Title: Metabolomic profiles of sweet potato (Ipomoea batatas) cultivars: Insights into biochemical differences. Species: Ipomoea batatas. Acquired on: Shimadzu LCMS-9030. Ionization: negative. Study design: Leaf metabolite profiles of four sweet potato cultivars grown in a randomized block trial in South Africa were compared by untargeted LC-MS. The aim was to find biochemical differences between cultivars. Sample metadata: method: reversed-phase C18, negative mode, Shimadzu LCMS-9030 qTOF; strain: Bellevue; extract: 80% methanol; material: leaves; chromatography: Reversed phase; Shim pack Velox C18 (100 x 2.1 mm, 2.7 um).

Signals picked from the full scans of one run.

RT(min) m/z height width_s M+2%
7.43 443.2689 9.7e2 2 -
7.43 446.0982 3.9e3 6 -
7.43 446.5220 3.0e3 14 -
7.43 476.1843 1.7e3 2 -
7.43 555.4001 1.7e3 19 -
7.43 963.5240 1.6e3 6 -
7.43 443.6143 1.1e3 1 -
7.44 484.2667 1.5e3 6 -
7.44 482.3850 1.3e3 4 -
7.44 443.7181 9.6e2 2 -
7.44 446.3948 3.6e3 14 -
7.44 446.4225 3.6e3 10 -
7.44 446.6471 3.2e3 8 -
7.44 927.5032 2.7e3 7 -
7.44 915.4731 2.7e3 4 -
7.44 561.1577 1.4e3 10 -
7.44 476.2079 1.0e3 2 -
7.45 446.5720 3.3e3 14 -
7.45 443.4418 1.2e3 2 -
7.45 448.1497 9.9e2 10 -
7.45 446.1270 3.2e3 8 -
7.45 443.2833 1.0e3 2 -
7.45 448.5405 9.5e2 11 -
7.45 446.7747 3.3e3 10 -
7.45 605.2421 3.1e3 10 -
7.45 555.5371 1.8e3 2 -
7.45 555.5180 1.3e3 5 -
7.45 448.0814 1.2e3 11 -
7.45 557.2228 1.2e3 5 -
7.45 447.9827 1.1e3 10 -
7.46 445.6038 3.6e3 10 -
7.46 556.1570 3.1e3 4 -
7.46 446.4688 2.1e3 9 -
7.46 556.2064 1.7e3 2 -
7.46 556.5230 1.5e3 3 -
7.46 446.9434 1.4e3 6 -
7.46 447.4665 1.0e3 9 -
7.46 447.6396 2.8e3 8 -
7.46 556.0925 1.4e3 2 -
7.46 447.8100 1.1e3 11 -
